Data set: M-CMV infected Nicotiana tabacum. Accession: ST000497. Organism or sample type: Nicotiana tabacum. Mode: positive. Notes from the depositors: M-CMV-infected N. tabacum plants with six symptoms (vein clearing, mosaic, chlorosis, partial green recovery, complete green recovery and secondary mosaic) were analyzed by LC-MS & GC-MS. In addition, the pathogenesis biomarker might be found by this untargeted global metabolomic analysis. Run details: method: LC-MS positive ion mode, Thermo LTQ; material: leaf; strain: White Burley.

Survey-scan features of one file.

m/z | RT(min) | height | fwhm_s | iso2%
427.4 | 3.38 | 1.4e4 | 6 | -
263.2 | 3.38 | 1.1e4 | 3 | -
343.2 | 3.39 | 5.8e4 | 2 | -
411.4 | 3.39 | 2.9e4 | 3 | -
229.1 | 3.39 | 2.7e4 | 2 | -
406.1 | 3.39 | 2.2e4 | 3 | -
412.4 | 3.39 | 1.8e4 | 3 | -
255.3 | 3.39 | 1.8e4 | 4 | -
257.1 | 3.39 | 1.4e4 | 3 | -
365.2 | 3.39 | 1.3e4 | 3 | -
320.2 | 3.39 | 1.2e4 | 3 | -
407.2 | 3.39 | 1.2e4 | 3 | -
429.7 | 3.39 | 1.1e4 | 4 | -
340.1 | 3.39 | 1.1e4 | 2 | -
252.2 | 3.40 | 1.6e4 | 2 | -
536.1 | 3.40 | 1.3e4 | 16 | -
359.5 | 3.40 | 1.2e4 | 3 | -
435.3 | 3.40 | 1.1e4 | 7 | -
425.9 | 3.40 | 1.1e4 | 3 | -
372.4 | 3.40 | 1.1e4 | 2 | -
538.1 | 3.41 | 4.3e4 | 2 | -
357.1 | 3.41 | 1.5e4 | 3 | -
838.7 | 3.41 | 1.2e4 | 3 | -
519.0 | 3.41 | 1.2e4 | 3 | -
329.3 | 3.41 | 1.2e4 | 4 | -
552.1 | 3.42 | 2.6e4 | 2 | -
426.9 | 3.42 | 1.4e4 | 4 | -
270.2 | 3.43 | 4.1e4 | 3 | -
717.3 | 3.43 | 2.7e4 | 3 | -
740.4 | 3.43 | 1.6e4 | 4 | -
551.0 | 3.43 | 1.2e4 | 3 | -
458.5 | 3.43 | 1.2e4 | 4 | -
298.1 | 3.43 | 4.3e4 | 2 | -
115.1 | 3.43 | 2.8e4 | 36 | -
272.2 | 3.43 | 2.3e4 | 5 | -
174.1 | 3.43 | 2.3e4 | 7 | -
686.2 | 3.43 | 2.1e4 | 2 | -
269.5 | 3.43 | 1.2e4 | 3 | -
537.2 | 3.43 | 1.2e4 | 4 | -
303.4 | 3.44 | 4.4e4 | 3 | -
873.4 | 3.44 | 2.0e4 | 2 | -
211.0 | 3.44 | 2.0e4 | 3 | -
224.1 | 3.44 | 2.0e4 | 9 | -
688.3 | 3.44 | 1.8e4 | 2 | -
325.3 | 3.44 | 1.3e4 | 3 | -
182.9 | 3.45 | 5.5e4 | 3 | -
173.1 | 3.45 | 5.0e4 | 3 | -
903.1 | 3.45 | 1.4e4 | 2 | -
312.5 | 3.45 | 1.3e4 | 3 | -
314.0 | 3.45 | 1.3e4 | 4 | -
315.7 | 3.46 | 1.0e4 | 5 | -
608.5 | 3.47 | 2.7e4 | 2 | -
313.3 | 3.47 | 2.1e4 | 2 | -
193.1 | 3.47 | 1.8e4 | 5 | -
284.2 | 3.47 | 1.2e4 | 3 | -
146.1 | 3.48 | 2.4e4 | 31 | -
508.1 | 3.48 | 1.8e4 | 2 | -
378.1 | 3.48 | 3.4e4 | 2 | -
326.1 | 3.48 | 3.3e4 | 2 | -
379.1 | 3.48 | 2.9e4 | 2 | -
145.1 | 3.48 | 2.1e4 | 48 | -
383.3 | 3.48 | 1.8e4 | 2 | -
361.3 | 3.48 | 1.7e4 | 2 | -
380.2 | 3.48 | 1.6e4 | 2 | -
86.3 | 3.49 | 2.4e4 | 6 | -
272.2 | 3.49 | 2.0e4 | 3 | -
377.3 | 3.49 | 1.6e4 | 4 | -
349.1 | 3.49 | 1.5e4 | 1 | -
362.3 | 3.49 | 1.1e4 | 4 | -
273.2 | 3.49 | 1.1e4 | 3 | -
195.1 | 3.50 | 5.0e4 | 14 | -
538.2 | 3.50 | 4.5e4 | 2 | -
347.3 | 3.50 | 2.9e4 | 2 | -
232.0 | 3.50 | 2.5e4 | 7 | -
537.4 | 3.50 | 2.2e4 | 4 | -
208.1 | 3.50 | 1.8e4 | 16 | -
538.0 | 3.51 | 6.0e4 | 3 | -
292.2 | 3.51 | 2.8e4 | 2 | -
158.1 | 3.51 | 1.7e4 | 7 | -
543.4 | 3.51 | 1.4e4 | 3 | -
342.2 | 3.51 | 1.3e4 | 4 | -
293.3 | 3.51 | 1.2e4 | 3 | -
245.8 | 3.51 | 1.2e4 | 4 | -
671.2 | 3.51 | 1.2e4 | 2 | -
873.4 | 3.51 | 1.0e4 | 3 | -
442.3 | 3.51 | 1.0e4 | 3 | -
119.0 | 3.53 | 2.4e4 | 17 | -
322.1 | 3.53 | 2.1e4 | 2 | -
327.2 | 3.53 | 2.1e4 | 2 | -
155.1 | 3.53 | 1.6e4 | 32 | -
395.3 | 3.53 | 1.4e4 | 2 | -
331.3 | 3.53 | 1.4e4 | 5 | -
274.1 | 3.53 | 1.1e4 | 2 | -
839.3 | 3.53 | 2.0e4 | 2 | -
394.4 | 3.53 | 1.8e4 | 3 | -
667.7 | 3.54 | 3.2e4 | 2 | -
778.1 | 3.54 | 1.9e4 | 2 | -
779.2 | 3.54 | 1.6e4 | 2 | -
350.2 | 3.54 | 1.4e4 | 3 | -
469.9 | 3.54 | 1.1e4 | 4 | -
295.3 | 3.55 | 2.5e4 | 5 | -
569.6 | 3.55 | 1.9e4 | 2 | -
106.9 | 3.55 | 1.7e4 | 14 | -
777.3 | 3.55 | 1.5e4 | 3 | -
310.2 | 3.55 | 1.1e4 | 3 | -
475.6 | 3.55 | 1.0e4 | 4 | -
335.3 | 3.56 | 3.3e4 | 2 | -
821.3 | 3.56 | 3.2e4 | 2 | -
292.3 | 3.56 | 2.1e4 | 2 | -
157.1 | 3.56 | 1.9e4 | 14 | -
338.0 | 3.56 | 1.2e4 | 3 | -
344.3 | 3.56 | 5.4e4 | 2 | 24
290.1 | 3.56 | 1.5e4 | 2 | -
510.4 | 3.56 | 1.4e4 | 2 | -
178.1 | 3.57 | 2.2e4 | 2 | -
320.2 | 3.57 | 2.0e4 | 3 | -
519.0 | 3.57 | 1.6e4 | 4 | -
315.3 | 3.58 | 5.9e4 | 3 | -
296.9 | 3.58 | 2.3e4 | 4 | -
355.3 | 3.58 | 2.0e4 | 2 | -
294.2 | 3.58 | 1.6e4 | 3 | -
496.4 | 3.58 | 1.1e4 | 1 | -
480.1 | 3.58 | 1.0e4 | 2 | -
405.1 | 3.58 | 2.9e4 | 2 | -
418.3 | 3.58 | 1.9e4 | 3 | -
313.2 | 3.58 | 1.8e4 | 4 | -
469.3 | 3.58 | 1.5e4 | 4 | -
617.4 | 3.58 | 1.4e4 | 4 | -
738.1 | 3.58 | 1.2e4 | 3 | -
242.1 | 3.58 | 1.1e4 | 3 | -
597.0 | 3.59 | 5.6e4 | 2 | 27
406.2 | 3.59 | 4.2e4 | 2 | -
411.4 | 3.59 | 3.5e4 | 1 | -
375.3 | 3.59 | 1.8e4 | 3 | -
603.2 | 3.59 | 1.6e4 | 1 | -
255.2 | 3.59 | 1.5e4 | 5 | -
615.2 | 3.59 | 1.4e4 | 3 | -
458.0 | 3.59 | 1.2e4 | 3 | -
429.4 | 3.59 | 1.2e4 | 1 | -
329.2 | 3.59 | 1.0e4 | 5 | -
595.1 | 3.59 | 5.9e4 | 2 | -
235.0 | 3.59 | 5.7e4 | 3 | -
165.1 | 3.59 | 5.1e4 | 4 | -
580.2 | 3.59 | 5.0e4 | 2 | -
475.5 | 3.59 | 4.9e4 | 3 | -
448.2 | 3.59 | 4.4e4 | 3 | -
449.1 | 3.59 | 4.2e4 | 2 | -
597.2 | 3.59 | 3.7e4 | 4 | -
579.2 | 3.59 | 3.4e4 | 3 | -
316.2 | 3.59 | 3.3e4 | 3 | -
226.2 | 3.59 | 3.1e4 | 1 | -
333.0 | 3.59 | 3.0e4 | 3 | -
359.4 | 3.59 | 3.0e4 | 3 | -
412.5 | 3.59 | 2.9e4 | 4 | -
476.5 | 3.59 | 2.5e4 | 2 | -
408.1 | 3.59 | 2.3e4 | 3 | -
711.4 | 3.59 | 2.3e4 | 2 | -
342.6 | 3.59 | 2.2e4 | 3 | -
358.4 | 3.59 | 2.2e4 | 3 | -
563.2 | 3.59 | 2.0e4 | 2 | -
540.4 | 3.59 | 2.0e4 | 4 | -
254.2 | 3.59 | 2.0e4 | 2 | -
229.0 | 3.59 | 1.9e4 | 5 | -
353.1 | 3.59 | 1.7e4 | 3 | -
616.3 | 3.59 | 1.7e4 | 3 | -
464.0 | 3.59 | 1.7e4 | 3 | -
303.1 | 3.59 | 1.5e4 | 2 | -
277.2 | 3.59 | 1.4e4 | 4 | -
427.4 | 3.59 | 1.3e4 | 2 | -
437.0 | 3.59 | 1.3e4 | 3 | -
289.2 | 3.59 | 1.2e4 | 3 | -
676.3 | 3.59 | 1.2e4 | 2 | -
432.0 | 3.59 | 1.1e4 | 4 | -
356.3 | 3.59 | 1.1e4 | 4 | -
466.2 | 3.59 | 1.1e4 | 2 | -
714.2 | 3.59 | 1.0e4 | 4 | -
413.2 | 3.60 | 6.1e4 | 2 | -
594.1 | 3.60 | 5.6e4 | 3 | -
315.1 | 3.60 | 5.3e4 | 4 | -
220.2 | 3.60 | 5.1e4 | 4 | -
596.0 | 3.60 | 4.5e4 | 2 | -
228.0 | 3.60 | 4.3e4 | 3 | -
416.2 | 3.60 | 3.6e4 | 3 | -
444.9 | 3.60 | 3.6e4 | 3 | -
414.1 | 3.60 | 2.8e4 | 3 | -
337.2 | 3.60 | 2.6e4 | 3 | -
450.0 | 3.60 | 2.6e4 | 3 | -
518.1 | 3.60 | 2.5e4 | 4 | -
314.2 | 3.60 | 2.4e4 | 3 | -
460.8 | 3.60 | 2.1e4 | 3 | -
456.6 | 3.60 | 1.9e4 | 3 | -
430.3 | 3.60 | 1.8e4 | 1 | -
328.4 | 3.60 | 1.7e4 | 1 | -
82.1 | 3.60 | 1.6e4 | 2 | -
112.9 | 3.60 | 1.6e4 | 3 | -
339.6 | 3.60 | 1.6e4 | 2 | -
317.2 | 3.60 | 1.5e4 | 3 | -
592.4 | 3.60 | 1.4e4 | 2 | -
349.8 | 3.60 | 1.2e4 | 6 | -
455.6 | 3.60 | 1.2e4 | 3 | -
514.8 | 3.60 | 1.2e4 | 3 | -
661.2 | 3.60 | 1.1e4 | 2 | -
381.2 | 3.61 | 5.0e4 | 3 | -
420.4 | 3.61 | 4.8e4 | 2 | -
517.0 | 3.61 | 3.7e4 | 2 | -
240.2 | 3.61 | 3.0e4 | 2 | -
519.3 | 3.61 | 2.3e4 | 3 | -
407.5 | 3.61 | 2.3e4 | 3 | -
618.4 | 3.61 | 1.9e4 | 3 | -
571.7 | 3.61 | 1.8e4 | 2 | -
256.2 | 3.61 | 1.8e4 | 2 | -
451.1 | 3.61 | 1.6e4 | 3 | -
732.9 | 3.61 | 1.5e4 | 2 | -
456.3 | 3.61 | 1.4e4 | 4 | -
225.4 | 3.61 | 1.4e4 | 2 | -
533.2 | 3.61 | 1.1e4 | 3 | -
400.1 | 3.61 | 1.1e4 | 3 | -
347.4 | 3.61 | 1.1e4 | 2 | -
442.7 | 3.61 | 1.1e4 | 6 | -
424.7 | 3.61 | 1.0e4 | 2 | -
444.5 | 3.62 | 3.1e4 | 4 | -
453.1 | 3.62 | 1.8e4 | 2 | -
577.4 | 3.62 | 1.4e4 | 2 | -
321.4 | 3.62 | 1.3e4 | 4 | -
312.2 | 3.62 | 1.2e4 | 6 | -
340.2 | 3.62 | 1.2e4 | 2 | -
819.5 | 3.62 | 1.2e4 | 3 | -
336.1 | 3.62 | 1.1e4 | 2 | -
465.2 | 3.62 | 1.1e4 | 3 | -
393.4 | 3.62 | 1.1e4 | 5 | -
397.2 | 3.62 | 1.0e4 | 4 | -
610.0 | 3.62 | 4.8e4 | 2 | -
140.1 | 3.62 | 2.4e4 | 3 | -
329.4 | 3.62 | 2.3e4 | 2 | -
578.3 | 3.62 | 2.0e4 | 2 | -
481.1 | 3.62 | 2.0e4 | 3 | -
330.2 | 3.62 | 2.0e4 | 4 | -
227.1 | 3.62 | 1.8e4 | 16 | -
253.4 | 3.62 | 1.8e4 | 4 | -
609.1 | 3.62 | 1.7e4 | 3 | -
474.4 | 3.62 | 1.7e4 | 4 | -
469.3 | 3.62 | 1.6e4 | 2 | -
452.0 | 3.62 | 1.6e4 | 2 | -
341.3 | 3.62 | 1.3e4 | 2 | -
613.8 | 3.62 | 1.3e4 | 2 | -
671.5 | 3.62 | 1.2e4 | 4 | -
458.6 | 3.62 | 1.1e4 | 4 | -
482.2 | 3.62 | 1.1e4 | 4 | -
908.6 | 3.62 | 1.1e4 | 2 | -
466.5 | 3.62 | 1.0e4 | 2 | -
357.3 | 3.63 | 3.2e4 | 2 | -
298.1 | 3.63 | 1.9e4 | 3 | -
886.3 | 3.63 | 1.9e4 | 2 | -
245.1 | 3.63 | 1.1e4 | 5 | -
311.2 | 3.63 | 1.0e4 | 3 | -
701.3 | 3.63 | 2.3e4 | 2 | -
722.4 | 3.63 | 2.1e4 | 2 | -
285.2 | 3.63 | 1.4e4 | 6 | -
535.2 | 3.63 | 1.2e4 | 2 | -
462.3 | 3.63 | 1.2e4 | 3 | -
105.2 | 3.64 | 4.9e4 | 4 | -
225.1 | 3.64 | 3.5e4 | 2 | -
242.1 | 3.64 | 3.1e4 | 2 | -
130.1 | 3.64 | 2.0e4 | 40 | -
241.2 | 3.64 | 1.7e4 | 8 | -
243.1 | 3.64 | 1.1e4 | 4 | -
716.9 | 3.64 | 1.0e4 | 2 | -
344.3 | 3.65 | 1.4e4 | 2 | -
414.7 | 3.65 | 4.2e4 | 2 | -
300.3 | 3.65 | 3.0e4 | 3 | -
343.2 | 3.65 | 2.3e4 | 4 | -
175.2 | 3.65 | 2.2e4 | 3 | -
365.1 | 3.65 | 1.2e4 | 4 | -
322.2 | 3.66 | 5.7e4 | 2 | -
299.2 | 3.66 | 5.1e4 | 2 | -
146.1 | 3.66 | 1.9e4 | 51 | -
327.3 | 3.66 | 1.6e4 | 2 | -
246.1 | 3.66 | 1.5e4 | 14 | -
364.2 | 3.66 | 1.1e4 | 2 | -
519.1 | 3.68 | 5.4e4 | 2 | 7
839.4 | 3.68 | 5.4e4 | 3 | 20
406.2 | 3.68 | 4.3e4 | 2 | -
325.3 | 3.68 | 1.7e4 | 5 | -
271.2 | 3.68 | 1.6e4 | 8 | -
541.5 | 3.68 | 1.6e4 | 2 | -
861.6 | 3.68 | 1.5e4 | 2 | -
334.2 | 3.68 | 1.5e4 | 2 | -
411.4 | 3.68 | 3.1e4 | 3 | -
208.1 | 3.68 | 2.4e4 | 3 | -
478.1 | 3.68 | 1.3e4 | 6 | -
459.5 | 3.68 | 1.2e4 | 8 | -
379.3 | 3.69 | 3.8e4 | 2 | -
378.2 | 3.69 | 3.1e4 | 2 | -
845.5 | 3.69 | 2.4e4 | 2 | -
380.2 | 3.69 | 2.2e4 | 3 | -
383.4 | 3.69 | 1.8e4 | 2 | -
377.3 | 3.69 | 1.7e4 | 2 | -
478.6 | 3.69 | 1.1e4 | 4 | -
472.0 | 3.70 | 3.2e4 | 2 | -
303.5 | 3.70 | 2.6e4 | 7 | -
434.3 | 3.70 | 1.4e4 | 3 | -
230.1 | 3.70 | 1.3e4 | 5 | -
686.3 | 3.71 | 5.1e4 | 3 | -
236.1 | 3.71 | 3.9e4 | 9 | -
162.0 | 3.71 | 3.2e4 | 4 | -
145.1 | 3.71 | 2.6e4 | 4 | -
511.6 | 3.71 | 1.4e4 | 2 | -
283.3 | 3.71 | 1.0e4 | 3 | -
468.4 | 3.71 | 2.5e4 | 3 | -
469.4 | 3.71 | 1.9e4 | 2 | -
467.4 | 3.71 | 1.1e4 | 3 | -
405.2 | 3.72 | 1.3e4 | 4 | -
273.1 | 3.72 | 1.0e4 | 7 | -
390.1 | 3.73 | 2.1e4 | 2 | -
376.3 | 3.73 | 1.5e4 | 3 | -
272.0 | 3.73 | 1.4e4 | 10 | -
504.4 | 3.73 | 1.4e4 | 4 | -
871.1 | 3.73 | 1.4e4 | 3 | -
273.3 | 3.73 | 1.1e4 | 6 | -
473.4 | 3.74 | 1.4e4 | 4 | -
209.1 | 3.74 | 3.7e4 | 3 | -
386.9 | 3.74 | 2.0e4 | 3 | -
762.5 | 3.74 | 1.9e4 | 2 | -
317.3 | 3.74 | 1.5e4 | 2 | -
455.3 | 3.74 | 1.5e4 | 3 | -
670.4 | 3.74 | 1.3e4 | 2 | -
360.1 | 3.74 | 1.2e4 | 3 | -
763.1 | 3.75 | 6.1e4 | 2 | 24
757.3 | 3.75 | 1.8e4 | 1 | -
456.4 | 3.75 | 1.2e4 | 3 | -
539.5 | 3.75 | 1.1e4 | 2 | -
350.4 | 3.76 | 1.4e4 | 3 | -
545.5 | 3.76 | 1.4e4 | 3 | -
402.4 | 3.76 | 1.1e4 | 3 | -
533.2 | 3.76 | 1.0e4 | 3 | -
821.2 | 3.77 | 3.5e4 | 2 | 25
285.3 | 3.77 | 2.9e4 | 2 | -
472.1 | 3.77 | 2.3e4 | 3 | -
270.2 | 3.77 | 1.9e4 | 2 | -
401.4 | 3.77 | 1.7e4 | 3 | -
520.4 | 3.77 | 1.3e4 | 6 | -
545.2 | 3.77 | 1.2e4 | 4 | -
546.3 | 3.77 | 1.0e4 | 2 | -
839.3 | 3.77 | 5.4e4 | 2 | -
176.1 | 3.77 | 1.9e4 | 9 | -
242.1 | 3.77 | 1.8e4 | 2 | -
861.5 | 3.77 | 1.7e4 | 2 | -
252.3 | 3.77 | 1.1e4 | 4 | -
838.6 | 3.78 | 2.6e4 | 2 | -
345.3 | 3.78 | 2.2e4 | 2 | -
331.3 | 3.78 | 1.4e4 | 4 | -
192.0 | 3.79 | 2.3e4 | 4 | -
348.3 | 3.79 | 1.1e4 | 8 | -
296.0 | 3.79 | 3.8e4 | 33 | -
363.2 | 3.79 | 1.2e4 | 2 | -
492.5 | 3.80 | 5.0e4 | 2 | -
493.5 | 3.80 | 3.3e4 | 2 | -
491.4 | 3.80 | 1.1e4 | 3 | -
264.2 | 3.80 | 1.1e4 | 3 | -
225.1 | 3.81 | 4.4e4 | 3 | -
437.2 | 3.81 | 1.1e4 | 3 | -
321.3 | 3.82 | 4.6e4 | 2 | -
423.4 | 3.82 | 2.5e4 | 2 | -
503.5 | 3.82 | 1.4e4 | 2 | -
408.3 | 3.82 | 1.2e4 | 5 | -
269.2 | 3.82 | 1.2e4 | 9 | -
284.2 | 3.82 | 1.2e4 | 7 | -
457.4 | 3.82 | 1.1e4 | 3 | -
183.0 | 3.82 | 5.1e4 | 4 | -
173.1 | 3.82 | 3.1e4 | 3 | -
535.3 | 3.82 | 1.5e4 | 3 | -
315.3 | 3.82 | 1.5e4 | 3 | -
424.2 | 3.82 | 1.2e4 | 2 | -
266.2 | 3.82 | 1.2e4 | 5 | -
314.0 | 3.82 | 1.1e4 | 4 | -
300.0 | 3.83 | 3.3e4 | 2 | -
534.0 | 3.83 | 3.1e4 | 3 | -
283.3 | 3.83 | 2.5e4 | 3 | -
312.9 | 3.83 | 2.4e4 | 3 | -
298.1 | 3.83 | 2.2e4 | 3 | -
104.0 | 3.83 | 2.1e4 | 73 | -
430.1 | 3.83 | 1.7e4 | 1 | -
489.5 | 3.83 | 1.5e4 | 3 | -
282.0 | 3.83 | 1.3e4 | 3 | -
245.8 | 3.83 | 1.2e4 | 4 | -
778.3 | 3.83 | 1.0e4 | 3 | -
411.4 | 3.84 | 1.3e4 | 4 | -
188.1 | 3.84 | 2.2e4 | 22 | -
268.2 | 3.84 | 1.0e4 | 10 | -
346.2 | 3.85 | 1.8e4 | 3 | -
103.0 | 3.85 | 1.8e4 | 49 | -
263.2 | 3.85 | 1.7e4 | 4 | -
241.1 | 3.85 | 1.7e4 | 5 | -
687.1 | 3.85 | 1.4e4 | 4 | -
359.3 | 3.85 | 1.1e4 | 4 | -
376.1 | 3.86 | 4.7e4 | 2 | -
258.0 | 3.86 | 4.0e4 | 3 | -
379.1 | 3.86 | 3.6e4 | 2 | 29
259.1 | 3.86 | 2.8e4 | 2 | -
383.4 | 3.86 | 2.8e4 | 2 | -
